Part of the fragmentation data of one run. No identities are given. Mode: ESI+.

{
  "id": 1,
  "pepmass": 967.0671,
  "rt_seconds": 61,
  "ions": [[124.0513,149],[139.0333,185],[265.0826,130],[369.2227,124],[382.0049,121],[602.9044,157],[642.3366,124],[690.5401,198],[707.6263,132],[741.8511,143],[742.8965,135],[771.1714,141],[922.0075,1000],[922.1205,143],[922.2050,160],[922.9295,171],[923.0109,336],[923.9955,198]]
}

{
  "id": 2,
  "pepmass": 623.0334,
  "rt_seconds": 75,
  "ions": [[127.9853,398],[244.8922,478],[245.9385,416],[272.9234,416],[281.1817,451],[354.9370,389],[373.9512,398],[394.0413,531],[396.9428,442],[408.8808,434],[426.8235,620],[491.9471,416],[492.0088,416],[506.9934,460],[540.0057,1000],[548.7837,513],[558.0238,664],[578.8282,549]]
}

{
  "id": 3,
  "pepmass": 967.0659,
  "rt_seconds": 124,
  "ions": [[121.0607,89],[249.0566,123],[273.0648,145],[293.2076,123],[357.1353,119],[393.9982,132],[433.9208,92],[442.3046,105],[503.1653,101],[542.9324,96],[578.9052,92],[619.7872,87],[684.8066,94],[844.8398,107],[922.0059,1000],[923.0127,340],[924.0154,208],[932.5449,101]]
}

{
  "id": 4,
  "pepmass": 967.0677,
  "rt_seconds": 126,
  "ions": [[129.0626,138],[205.1016,136],[274.0576,101],[470.8999,91],[645.8734,119],[659.0034,112],[671.8430,97],[695.8210,112],[699.8223,93],[725.3124,138],[747.9390,95],[775.0019,108],[788.7139,103],[808.4304,119],[831.8839,159],[906.8885,108],[922.0132,1000],[923.0138,338]]
}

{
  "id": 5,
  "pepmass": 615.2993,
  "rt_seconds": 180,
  "ions": [[116.0682,259],[171.0758,359],[173.0908,209],[286.1404,1000],[287.1437,221],[382.2097,201],[383.1927,677],[410.1775,646],[410.2397,181],[411.1871,206],[438.2294,171],[440.2167,565],[441.2281,178],[472.7382,249],[580.2399,206],[606.2872,178],[606.8081,191],[615.2952,303]]
}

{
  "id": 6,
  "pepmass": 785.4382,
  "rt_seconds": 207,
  "ions": [[120.0784,121],[167.0816,121],[183.0934,127],[226.1184,127],[242.0820,129],[252.1529,121],[257.1585,123],[284.1964,119],[310.2068,158],[328.2185,200],[353.1492,123],[359.1565,1000],[360.1572,226],[373.8820,123],[395.2536,129],[520.1925,133],[576.9074,137],[785.4370,228]]
}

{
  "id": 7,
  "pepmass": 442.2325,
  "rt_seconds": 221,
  "ions": [[85.0820,158],[86.0923,221],[92.9097,160],[120.0790,1000],[136.0702,160],[137.0807,160],[144.0397,148],[172.0853,160],[185.0811,162],[187.1068,148],[227.1313,162],[228.1180,155],[229.1489,231],[229.1700,162],[233.1636,226],[242.0851,183],[272.0866,151],[325.2544,151]]
}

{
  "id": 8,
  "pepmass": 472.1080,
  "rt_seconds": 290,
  "ions": [[172.0253,88],[182.1532,100],[193.0676,108],[247.0462,1000],[248.0510,210],[249.1396,102],[250.0770,103],[267.0703,94],[280.8817,80],[287.0081,95],[288.1441,88],[299.1289,88],[303.9788,89],[349.2637,86],[353.0483,108],[353.1678,85],[384.1409,89],[430.2596,95]]
}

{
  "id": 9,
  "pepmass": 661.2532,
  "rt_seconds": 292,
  "ions": [[120.0784,83],[234.0131,102],[268.9643,94],[280.9884,81],[327.1536,85],[337.1011,80],[356.9998,99],[365.0370,111],[430.0535,85],[437.1958,1000],[437.2783,110],[438.1956,332],[440.2165,89],[448.3658,116],[468.0700,81],[488.2981,85],[489.3142,102],[510.2844,88]]
}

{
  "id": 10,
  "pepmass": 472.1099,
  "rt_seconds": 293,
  "ions": [[54.0145,116],[111.0618,111],[123.0746,101],[153.0613,94],[155.1168,107],[180.0640,92],[232.9471,92],[236.1375,94],[247.0469,1000],[255.1574,94],[256.9610,94],[258.0391,119],[285.1724,89],[293.1802,101],[301.1367,104],[310.9814,92],[317.1285,99],[332.9462,101]]
}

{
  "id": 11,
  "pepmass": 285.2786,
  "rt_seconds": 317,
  "ions": [[105.0776,147],[115.0501,132],[124.0866,162],[130.0649,231],[132.9692,156],[139.0098,160],[157.8395,153],[159.0664,1000],[160.0750,212],[172.0735,229],[174.0554,257],[175.0632,214],[183.0685,248],[184.0755,337],[198.0885,207],[199.0982,218],[244.1337,147],[270.1846,879]]
}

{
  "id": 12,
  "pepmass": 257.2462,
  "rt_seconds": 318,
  "ions": [[79.0519,175],[92.0475,161],[116.0458,282],[130.0639,202],[144.0486,168],[155.0869,168],[158.0578,696],[159.0655,1000],[162.0549,250],[172.0730,272],[173.0855,275],[183.0655,358],[184.0763,385],[185.0871,175],[186.0925,443],[198.0906,219],[212.1051,207],[244.0653,170]]
}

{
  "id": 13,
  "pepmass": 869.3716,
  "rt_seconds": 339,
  "ions": [[104.1018,65],[135.0817,101],[136.0794,71],[209.1350,65],[275.0718,106],[434.8607,67],[436.9399,105],[437.1917,1000],[437.2607,63],[438.1928,220],[453.1661,181],[454.1683,133],[455.1659,186],[456.1786,65],[563.7669,77],[580.3018,70],[591.1598,64],[667.5059,75]]
}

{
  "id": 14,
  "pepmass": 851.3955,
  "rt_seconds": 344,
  "ions": [[119.0825,65],[122.0534,68],[132.0973,65],[166.0604,58],[173.1220,84],[184.0683,73],[283.7306,58],[416.0180,71],[437.1960,1000],[437.2688,58],[438.1930,482],[472.3198,69],[480.7074,57],[500.9422,65],[569.0657,59],[590.5270,70],[808.0085,158],[849.4907,58]]
}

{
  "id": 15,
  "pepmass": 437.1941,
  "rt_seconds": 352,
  "ions": [[54.0261,124],[100.0431,144],[103.9801,147],[104.1018,144],[114.0841,153],[119.0839,162],[158.0593,151],[179.9811,124],[221.0342,147],[229.0014,118],[235.8685,131],[243.1439,160],[269.8908,131],[282.9108,142],[298.1360,133],[303.1304,153],[374.9780,127],[437.1971,1000]]
}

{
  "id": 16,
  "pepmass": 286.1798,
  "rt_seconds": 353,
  "ions": [[88.0735,167],[130.0637,217],[146.0574,234],[158.0593,416],[159.0666,619],[162.0551,254],[172.0726,411],[175.0618,171],[183.0674,428],[184.0745,881],[185.0792,223],[186.0570,344],[186.0917,384],[198.0893,1000],[199.0967,182],[212.1079,298],[226.1209,330],[286.1786,430]]
}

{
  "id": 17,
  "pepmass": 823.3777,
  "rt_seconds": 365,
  "ions": [[115.0351,75],[149.0205,81],[218.0975,66],[288.7584,76],[336.8966,66],[351.2986,71],[407.1870,80],[408.1775,100],[409.1764,119],[437.1933,1000],[437.2525,73],[438.1998,374],[439.2019,87],[455.1085,75],[581.9600,69],[647.8799,82],[675.1698,80],[696.2872,84]]
}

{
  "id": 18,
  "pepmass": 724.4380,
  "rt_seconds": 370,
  "ions": [[140.1441,62],[232.2374,57],[312.1951,57],[327.2899,62],[395.7593,55],[415.2033,52],[436.5120,67],[437.1958,1000],[438.1969,389],[439.1995,165],[453.1737,95],[470.1534,53],[471.1668,53],[480.9120,56],[492.2289,54],[532.8446,54],[564.1917,74],[637.2779,53]]
}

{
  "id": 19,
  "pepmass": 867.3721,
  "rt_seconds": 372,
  "ions": [[187.0768,25],[275.8637,23],[279.1519,23],[311.2586,89],[312.2527,34],[313.2797,55],[437.1903,88],[438.2024,53],[448.2982,26],[451.9644,24],[453.1668,1000],[453.5534,26],[454.1705,335],[454.3267,27],[455.1664,151],[456.1718,70],[475.4830,24],[768.9039,24]]
}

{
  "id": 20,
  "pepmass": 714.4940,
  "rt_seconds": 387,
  "ions": [[157.0960,89],[211.2043,89],[252.2599,105],[257.8088,96],[282.2776,845],[295.2220,86],[298.2227,92],[300.1987,84],[300.2874,240],[302.3344,96],[303.1939,146],[365.2302,98],[375.0432,92],[415.2252,84],[437.1949,1000],[438.1958,273],[445.0629,104],[504.0832,101]]
}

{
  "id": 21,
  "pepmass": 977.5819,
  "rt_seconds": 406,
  "ions": [[104.1059,49],[184.0752,191],[216.0650,90],[257.2476,47],[261.0588,47],[283.2720,47],[313.2729,347],[339.2909,164],[393.2388,57],[436.2797,284],[437.2892,71],[439.2950,52],[454.2929,1000],[455.2945,299],[496.3420,177],[522.3531,160],[523.3593,53],[524.2983,59]]
}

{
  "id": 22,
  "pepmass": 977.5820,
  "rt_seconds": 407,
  "ions": [[184.0721,216],[198.0561,125],[313.2753,350],[339.2890,267],[393.2327,142],[436.2831,194],[436.3669,139],[454.2927,1000],[455.0747,127],[455.2994,130],[476.2656,155],[496.3367,723],[497.3455,150],[498.2523,169],[499.3192,137],[522.3533,655],[523.3630,181],[524.3678,137]]
}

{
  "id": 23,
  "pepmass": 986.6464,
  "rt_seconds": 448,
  "ions": [[184.0707,262],[263.1989,168],[292.0985,168],[341.3036,470],[342.3080,298],[445.2938,173],[450.2952,158],[464.3181,199],[482.3236,1000],[483.3330,279],[484.3663,142],[487.2732,196],[504.3014,544],[505.3128,310],[505.3607,170],[546.3347,147],[547.3439,151],[713.6985,142]]
}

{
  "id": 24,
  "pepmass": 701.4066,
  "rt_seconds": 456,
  "ions": [[86.0308,145],[113.0609,138],[184.0737,289],[199.1246,132],[222.0906,191],[289.2148,138],[315.1062,342],[346.3055,141],[349.2735,235],[372.1736,132],[374.3088,243],[409.2870,229],[445.2313,138],[451.2537,136],[555.3537,143],[557.3995,157],[659.2759,145],[701.4053,1000]]
}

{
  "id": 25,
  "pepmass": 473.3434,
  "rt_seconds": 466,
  "ions": [[118.0826,99],[119.0827,134],[121.0627,98],[123.1142,111],[164.9301,107],[184.0708,111],[203.0681,109],[213.9895,99],[223.0513,113],[236.0945,117],[286.1734,117],[324.1080,101],[334.8310,153],[337.1082,111],[411.1789,111],[442.3458,134],[448.0120,111],[473.3467,1000]]
}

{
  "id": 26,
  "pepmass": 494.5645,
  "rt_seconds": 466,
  "ions": [[100.0709,103],[121.0671,99],[140.0688,99],[155.0136,106],[155.0523,104],[161.0649,99],[184.0742,98],[226.1795,151],[235.2370,99],[301.1330,93],[321.2390,165],[324.3246,91],[325.3337,101],[355.3219,240],[387.1425,90],[420.2167,99],[492.4275,115],[494.5667,1000]]
}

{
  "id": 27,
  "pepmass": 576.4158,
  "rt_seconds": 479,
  "ions": [[123.1186,111],[133.0815,127],[211.0857,151],[220.0835,132],[222.1023,125],[277.0931,115],[303.1953,124],[305.2385,115],[308.2144,200],[313.2215,117],[321.2372,245],[322.2498,122],[323.2217,113],[327.2241,177],[333.1960,136],[415.3126,113],[495.7103,115],[576.4147,1000]]
}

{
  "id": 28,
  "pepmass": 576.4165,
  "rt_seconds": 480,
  "ions": [[86.0953,225],[109.1012,182],[195.0030,173],[221.1820,179],[258.1954,216],[265.1149,225],[291.2291,173],[296.9667,199],[333.2470,228],[335.2632,179],[343.2087,176],[348.2761,216],[381.2592,251],[423.2866,182],[433.2457,184],[436.3419,210],[440.4350,193],[576.4152,1000]]
}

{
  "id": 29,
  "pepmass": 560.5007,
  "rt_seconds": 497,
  "ions": [[113.0205,102],[119.0847,99],[120.9598,151],[125.0005,132],[184.0757,99],[184.9781,119],[202.0324,106],[231.1146,112],[257.2664,101],[277.2120,134],[282.1854,99],[291.1613,99],[307.2251,216],[374.3027,106],[413.3983,116],[558.2764,99],[558.3546,107],[560.5015,1000]]
}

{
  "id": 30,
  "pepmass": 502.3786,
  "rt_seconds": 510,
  "ions": [[109.0972,119],[114.0077,116],[114.0884,104],[135.0733,99],[140.0643,104],[148.1217,109],[155.0090,102],[183.0020,124],[184.0696,201],[190.1235,107],[203.0994,106],[251.1250,102],[264.2702,162],[301.1356,143],[367.3689,104],[388.9951,106],[441.3536,107],[502.3787,1000]]
}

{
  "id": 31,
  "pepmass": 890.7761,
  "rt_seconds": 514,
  "ions": [[85.0967,88],[145.0650,71],[181.8474,73],[184.0684,89],[264.2644,118],[366.1406,99],[415.2440,72],[441.4286,76],[520.5015,127],[531.2768,73],[547.0341,81],[560.5013,1000],[560.5728,86],[561.5034,474],[561.5563,115],[562.5108,99],[703.6569,197],[704.6595,110]]
}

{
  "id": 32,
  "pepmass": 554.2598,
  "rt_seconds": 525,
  "ions": [[119.0871,186],[120.8354,170],[177.1099,159],[201.0816,161],[243.0974,131],[264.2643,179],[276.1525,140],[277.2191,129],[282.1591,133],[286.3113,135],[301.1537,179],[309.2764,131],[351.1534,133],[418.3322,129],[419.1790,295],[420.1795,223],[551.6277,231],[554.2595,1000]]
}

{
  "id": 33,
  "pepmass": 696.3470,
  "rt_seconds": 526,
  "ions": [[81.0671,64],[227.2060,65],[349.2338,68],[393.0875,82],[420.2207,60],[525.1853,110],[526.1866,61],[560.5620,62],[581.2417,433],[582.2453,252],[583.2444,61],[637.3051,250],[638.3092,253],[639.3043,91],[659.2872,1000],[659.5233,82],[660.2907,160],[677.2977,63]]
}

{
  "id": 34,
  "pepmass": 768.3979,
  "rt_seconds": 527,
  "ions": [[86.0936,165],[99.1147,146],[119.0914,159],[121.0999,140],[132.0999,1000],[164.0060,161],[184.0721,222],[204.0835,150],[233.0894,142],[234.0829,129],[239.2325,140],[332.1846,142],[581.2390,243],[629.5437,131],[637.3069,547],[638.3162,357],[649.5100,133],[660.2910,186]]
}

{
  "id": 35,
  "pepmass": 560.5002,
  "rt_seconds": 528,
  "ions": [[108.9705,116],[184.0695,108],[193.1062,114],[198.0544,110],[234.1164,108],[252.0360,106],[264.2611,106],[273.2222,99],[326.2839,120],[346.3054,125],[409.2425,110],[425.3586,125],[430.2635,106],[446.4441,99],[517.3400,101],[519.5940,129],[537.9641,106],[560.5016,1000]]
}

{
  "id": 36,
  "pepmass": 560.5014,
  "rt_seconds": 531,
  "ions": [[115.0629,42],[121.0649,49],[124.0844,40],[166.0988,48],[176.9961,47],[180.0505,43],[184.0755,42],[197.1546,49],[202.1174,42],[234.1924,50],[263.1603,45],[275.2401,62],[295.2359,51],[397.3691,53],[517.3290,125],[517.4258,41],[518.3276,119],[560.5020,1000]]
}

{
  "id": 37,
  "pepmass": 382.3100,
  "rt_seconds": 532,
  "ions": [[93.0668,100],[101.0677,104],[117.0738,97],[135.1187,118],[159.0670,269],[159.1107,144],[169.0994,117],[172.0732,183],[175.9978,100],[182.0941,100],[186.0948,113],[187.0904,107],[192.1433,97],[193.1199,105],[243.1687,149],[298.1120,105],[324.3395,107],[382.3117,1000]]
}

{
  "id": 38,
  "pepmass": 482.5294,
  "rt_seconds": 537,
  "ions": [[79.0519,160],[81.0654,135],[95.0817,124],[121.0913,152],[147.1169,120],[185.0731,120],[206.1905,128],[226.2544,175],[254.2861,133],[282.3107,219],[288.2117,152],[347.1977,179],[416.2130,160],[429.3366,133],[466.3601,160],[480.3112,137],[480.5515,135],[482.5297,1000]]
}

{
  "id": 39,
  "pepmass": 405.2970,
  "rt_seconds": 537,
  "ions": [[107.0472,367],[120.0782,1000],[124.9963,469],[136.1212,418],[153.1252,444],[166.0887,408],[182.0835,735],[184.0695,587],[195.0944,311],[206.1534,311],[248.1570,352],[264.2290,352],[264.2675,337],[287.2743,337],[321.2456,352],[344.0750,322],[384.3242,322],[403.2770,398]]
}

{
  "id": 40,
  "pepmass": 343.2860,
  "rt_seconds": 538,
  "ions": [[47.9613,134],[95.0875,142],[118.0826,118],[121.1218,163],[123.0856,142],[123.1152,136],[124.9971,144],[161.1306,165],[184.0720,1000],[185.0757,186],[191.1444,118],[191.1746,134],[240.2368,198],[264.2675,670],[287.1326,120],[298.3111,122],[303.2320,126],[340.2323,124]]
}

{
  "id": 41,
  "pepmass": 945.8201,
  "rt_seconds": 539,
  "ions": [[147.8555,103],[184.0713,163],[221.1748,765],[250.1773,708],[251.1793,193],[253.1638,107],[258.9401,106],[266.1707,170],[267.1740,137],[362.3008,215],[405.2945,196],[405.3347,238],[408.3115,431],[409.3137,120],[520.5180,144],[554.2778,115],[560.4998,1000],[561.5016,424]]
}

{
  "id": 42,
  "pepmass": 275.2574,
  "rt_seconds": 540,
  "ions": [[112.0822,122],[124.0833,135],[131.0856,125],[133.0517,145],[146.0362,118],[146.0572,323],[147.0650,704],[148.0651,133],[148.0852,118],[175.0619,1000],[175.1076,143],[176.0622,341],[188.0705,455],[189.0750,135],[201.1605,122],[202.0851,202],[203.0891,184],[216.1555,145]]
}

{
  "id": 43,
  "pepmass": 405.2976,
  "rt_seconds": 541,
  "ions": [[95.0856,917],[118.0805,682],[137.0272,694],[149.0206,753],[157.1037,765],[183.0886,729],[184.0741,1000],[196.1262,647],[225.0402,682],[233.1928,729],[250.1875,682],[264.2678,953],[317.2169,765],[331.2616,659],[360.2899,824],[364.2361,824],[367.3650,670],[372.0125,718]]
}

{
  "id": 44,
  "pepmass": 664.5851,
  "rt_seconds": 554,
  "ions": [[165.1651,71],[171.1036,70],[184.0724,146],[203.0201,70],[253.0628,73],[264.2672,72],[306.2757,120],[363.3201,97],[378.3027,74],[379.2426,72],[379.2785,72],[381.2972,1000],[381.3700,144],[382.2994,379],[383.3123,77],[493.2619,85],[520.5112,81],[523.4786,72]]
}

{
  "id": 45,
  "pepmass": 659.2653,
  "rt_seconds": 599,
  "ions": [[124.0868,139],[215.1429,145],[223.0520,310],[271.2072,272],[279.1141,551],[307.3036,150],[321.2387,205],[323.2963,144],[335.1775,198],[397.0610,153],[453.1223,231],[509.1865,1000],[510.1922,193],[565.2479,432],[566.2505,172],[621.3096,163],[622.3104,145],[659.2592,216]]
}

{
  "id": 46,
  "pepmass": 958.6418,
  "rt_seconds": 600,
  "ions": [[260.1666,76],[279.1126,141],[337.1957,67],[338.2661,74],[433.1438,72],[453.1343,65],[507.1587,68],[509.1870,179],[565.2523,252],[566.2536,108],[567.2962,75],[568.4396,66],[587.9934,67],[619.6328,81],[620.5287,76],[621.3112,1000],[622.3109,581],[623.3137,66]]
}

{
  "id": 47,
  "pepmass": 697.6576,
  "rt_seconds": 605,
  "ions": [[131.1053,37],[133.0907,37],[137.1272,37],[184.0740,88],[236.1403,42],[307.2223,47],[317.2840,41],[359.2623,45],[360.3233,1000],[360.3809,59],[361.3277,247],[362.3326,49],[363.3129,59],[387.2560,37],[515.4551,37],[676.4824,36],[694.6251,74],[695.6314,121]]
}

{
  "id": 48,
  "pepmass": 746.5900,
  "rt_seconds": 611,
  "ions": [[81.0671,71],[104.1301,77],[107.0779,74],[124.0856,76],[184.0730,1000],[185.0788,87],[260.1586,76],[263.1956,75],[365.2416,91],[601.5148,115],[602.5155,128],[603.5295,73],[604.5439,112],[605.5522,591],[606.5506,185],[607.5606,103],[709.3743,147],[746.5958,77]]
}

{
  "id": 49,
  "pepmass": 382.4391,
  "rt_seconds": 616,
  "ions": [[88.0709,145],[94.0898,148],[95.0836,157],[109.0998,154],[110.1022,150],[124.0822,152],[124.9971,244],[125.0978,174],[150.0925,145],[184.0751,237],[214.2523,181],[224.0975,148],[264.2693,358],[273.7513,168],[276.0849,152],[340.2542,152],[355.1577,159],[382.4422,1000]]
}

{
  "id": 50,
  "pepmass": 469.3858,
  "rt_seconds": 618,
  "ions": [[95.0854,82],[100.0529,70],[101.0662,143],[109.0970,72],[135.1117,93],[172.1137,130],[181.1643,70],[187.1147,85],[227.2568,88],[242.2827,82],[268.3008,103],[340.3574,118],[345.3180,86],[403.3840,79],[466.5394,120],[467.3900,72],[467.5303,95],[469.3879,1000]]
}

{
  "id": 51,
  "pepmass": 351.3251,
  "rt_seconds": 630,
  "ions": [[78.0371,102],[85.9939,96],[88.0728,99],[93.0918,122],[98.9841,117],[111.0827,112],[111.1120,98],[116.1022,133],[123.1363,102],[130.1250,95],[135.1177,116],[157.1001,98],[166.0655,102],[264.2681,126],[284.2942,1000],[285.1554,99],[293.2753,98],[349.3160,156]]
}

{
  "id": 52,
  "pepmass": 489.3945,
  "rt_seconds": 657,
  "ions": [[88.0746,458],[101.0699,472],[102.0894,444],[124.0835,479],[167.1405,493],[179.1818,431],[184.2057,535],[187.1501,444],[278.1396,424],[373.3551,438],[384.2534,465],[405.3195,903],[433.3229,507],[487.3061,618],[487.3485,618],[487.4156,549],[487.5036,812],[489.3982,1000]]
}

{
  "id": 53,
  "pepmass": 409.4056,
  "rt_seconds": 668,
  "ions": [[82.0653,488],[101.0683,589],[111.1099,457],[126.0987,434],[133.1021,496],[137.1293,535],[147.1096,457],[163.1200,636],[168.1392,473],[181.0361,457],[184.0749,442],[210.2220,434],[214.1437,434],[228.2290,1000],[237.1555,434],[265.2728,659],[270.3188,457],[395.3759,442]]
}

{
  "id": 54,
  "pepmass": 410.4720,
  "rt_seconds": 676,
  "ions": [[81.9394,103],[98.9881,142],[101.0697,108],[124.0889,148],[134.0557,107],[148.0878,107],[165.1165,107],[171.0750,112],[173.8395,102],[184.0726,173],[226.1587,113],[227.1163,118],[245.1816,157],[264.2768,107],[364.3043,110],[390.3369,117],[408.3603,103],[410.4717,1000]]
}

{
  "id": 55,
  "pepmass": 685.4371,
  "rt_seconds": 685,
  "ions": [[115.1099,77],[165.1091,74],[168.1085,62],[221.0848,79],[221.1409,93],[260.1650,78],[279.1557,64],[286.1200,78],[355.0766,62],[360.0413,75],[483.1605,68],[583.9237,76],[608.3948,87],[609.4006,103],[682.5438,87],[683.4200,128],[683.5314,65],[685.4421,1000]]
}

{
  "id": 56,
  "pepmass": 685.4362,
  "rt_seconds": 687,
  "ions": [[163.1455,71],[177.1153,73],[192.0993,73],[207.1245,77],[266.2880,81],[310.2772,66],[406.3566,76],[478.0268,67],[497.2836,71],[552.3240,97],[577.5093,81],[629.5144,69],[648.2701,71],[655.9587,73],[665.4669,96],[666.6183,92],[683.6017,77],[685.4332,1000]]
}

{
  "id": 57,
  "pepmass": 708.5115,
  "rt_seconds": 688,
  "ions": [[109.1012,162],[135.1141,134],[184.0719,1000],[214.0971,137],[288.2061,137],[495.2623,385],[496.2571,164],[549.3936,139],[551.3276,326],[564.5412,150],[607.3931,562],[608.3907,435],[663.4565,460],[664.4594,371],[665.4586,253],[689.4692,137],[705.4628,230],[706.7879,148]]
}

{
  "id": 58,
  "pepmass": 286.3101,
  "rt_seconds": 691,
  "ions": [[102.1156,61],[146.0603,181],[147.0663,204],[161.9314,54],[172.0643,57],[174.0527,80],[175.0616,1000],[176.0665,152],[183.1498,54],[184.0733,58],[186.0526,512],[187.0570,95],[188.0703,302],[189.0742,84],[189.1297,61],[200.0687,89],[200.1200,61],[201.0816,60]]
}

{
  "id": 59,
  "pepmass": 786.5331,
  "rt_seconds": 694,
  "ions": [[86.0899,49],[106.0724,40],[110.0481,41],[124.0850,570],[125.0853,85],[184.0725,1000],[185.0767,47],[186.0805,48],[260.1669,51],[339.2836,48],[551.3574,52],[588.5729,44],[605.5443,46],[607.3903,108],[649.5239,67],[663.4572,48],[687.6235,48],[784.5840,69]]
}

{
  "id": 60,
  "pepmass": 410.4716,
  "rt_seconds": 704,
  "ions": [[95.0935,129],[101.0699,140],[141.0685,125],[148.1194,123],[150.1002,159],[162.0558,120],[172.0830,127],[198.2339,133],[212.2285,146],[234.2264,175],[242.2860,133],[251.2608,146],[284.2857,125],[308.3339,118],[321.0989,144],[324.1373,152],[408.4343,120],[410.4726,1000]]
}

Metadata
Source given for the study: Pseudomonas aeruginosa group
Acquired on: maXis
Material: sputum culture in artificial CF medium
Health: cystic fibrosis
Setting: pH 5.5
Title: WinCF pH Experiments
